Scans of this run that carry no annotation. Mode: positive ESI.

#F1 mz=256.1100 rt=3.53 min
{"masses": [57.0707, 69.0706, 114.0724, 237.1174], "heights": [140, 123, 999, 50]}

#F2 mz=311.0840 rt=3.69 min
{"masses": [55.0548, 59.9538, 69.0704, 81.0703, 91.0548, 95.0860, 131.0854, 156.0762, 239.2478, 293.1715, 311.0794], "heights": [442, 446, 449, 999, 484, 556, 416, 655, 397, 608, 486]}

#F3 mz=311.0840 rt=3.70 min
{"masses": [67.0549, 93.0700, 95.0860, 97.0653, 109.1016, 115.8541, 156.0767, 215.0595, 311.0816], "heights": [653, 908, 769, 517, 726, 462, 514, 480, 999]}

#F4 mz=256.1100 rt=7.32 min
{"masses": [86.8940, 123.8973, 200.0792, 228.0732], "heights": [414, 446, 999, 553]}

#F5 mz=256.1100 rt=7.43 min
{"masses": [174.0052, 200.0784], "heights": [402, 999]}

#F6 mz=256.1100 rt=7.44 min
{"masses": [93.0706, 168.0681, 200.0780], "heights": [625, 584, 999]}

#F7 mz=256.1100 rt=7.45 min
{"masses": [182.1297], "heights": [999]}

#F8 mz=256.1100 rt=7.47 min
{"masses": [76.9097, 124.8625, 148.9656, 150.1749], "heights": [941, 999, 963, 986]}

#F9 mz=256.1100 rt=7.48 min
{"masses": [85.8986, 138.0263, 155.8057, 200.0789], "heights": [373, 642, 441, 999]}

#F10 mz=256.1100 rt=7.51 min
{"masses": [137.0229, 200.0787, 207.1515], "heights": [557, 999, 473]}

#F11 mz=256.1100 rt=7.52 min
{"masses": [57.0703, 85.9755, 200.0790, 228.0733], "heights": [700, 704, 783, 999]}

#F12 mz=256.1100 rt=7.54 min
{"masses": [55.0186, 67.0549, 200.0770, 228.0728], "heights": [390, 469, 999, 467]}

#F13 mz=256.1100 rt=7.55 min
{"masses": [67.0234, 160.8667, 200.0784], "heights": [387, 405, 999]}

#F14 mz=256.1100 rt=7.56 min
{"masses": [66.8882, 66.9049, 200.0785], "heights": [477, 600, 999]}

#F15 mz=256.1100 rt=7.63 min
{"masses": [60.0106, 95.0855, 200.0793, 202.1716], "heights": [872, 911, 924, 999]}

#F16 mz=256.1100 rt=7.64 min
{"masses": [70.9062, 73.9886, 81.0704, 160.0406, 200.0793], "heights": [402, 375, 524, 500, 999]}

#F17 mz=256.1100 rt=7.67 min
{"masses": [86.8687, 138.0270], "heights": [885, 999]}

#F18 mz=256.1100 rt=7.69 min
{"masses": [112.1272, 200.0783], "heights": [497, 999]}

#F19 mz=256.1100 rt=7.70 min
{"masses": [67.9588, 200.0789, 249.0946], "heights": [398, 999, 422]}

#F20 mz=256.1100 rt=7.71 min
{"masses": [132.8426, 200.0785], "heights": [325, 999]}

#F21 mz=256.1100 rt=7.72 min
{"masses": [50.9051, 90.0252, 159.1760, 200.0787], "heights": [321, 363, 403, 999]}

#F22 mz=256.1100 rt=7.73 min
{"masses": [57.0706, 94.8874, 137.0226, 165.9594], "heights": [995, 748, 999, 889]}

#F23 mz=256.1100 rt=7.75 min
{"masses": [67.0548, 72.9256, 200.0787, 256.1095], "heights": [627, 592, 999, 720]}

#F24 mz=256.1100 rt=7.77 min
{"masses": [85.8955, 137.0225, 160.8443, 196.1080, 200.0782, 218.9730], "heights": [627, 505, 413, 487, 999, 427]}

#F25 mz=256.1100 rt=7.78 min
{"masses": [63.0545, 66.9803, 200.0785, 238.1801], "heights": [417, 522, 999, 519]}

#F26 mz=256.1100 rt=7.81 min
{"masses": [88.0760, 89.0918, 200.0790], "heights": [531, 463, 999]}

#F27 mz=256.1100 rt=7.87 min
{"masses": [57.0706, 67.0548, 71.0861, 74.0603, 88.0761, 88.1104, 98.9882, 102.0916, 138.0270, 190.0006, 200.0783], "heights": [999, 360, 583, 300, 918, 265, 297, 358, 266, 677, 662]}

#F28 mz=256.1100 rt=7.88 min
{"masses": [57.0706, 69.0706, 88.0761, 156.8456, 200.0788], "heights": [999, 309, 485, 311, 462]}

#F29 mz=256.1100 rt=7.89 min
{"masses": [55.0551, 57.0707, 71.0861, 71.9286, 88.0761, 137.0233, 137.1804, 138.0283, 151.1904, 200.0797], "heights": [455, 999, 492, 501, 835, 598, 449, 520, 528, 609]}

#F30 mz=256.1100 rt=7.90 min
{"masses": [57.0707, 85.9018, 88.0764, 200.0791], "heights": [603, 554, 827, 999]}

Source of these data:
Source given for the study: chemicals
Acquired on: Q Exactive Plus
Study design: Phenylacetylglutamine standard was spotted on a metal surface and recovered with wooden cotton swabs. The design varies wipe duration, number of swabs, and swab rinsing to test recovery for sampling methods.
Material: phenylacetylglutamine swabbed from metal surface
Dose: 10 uM
Treatment: wipe 5 sec, swab rinsed
Dataset: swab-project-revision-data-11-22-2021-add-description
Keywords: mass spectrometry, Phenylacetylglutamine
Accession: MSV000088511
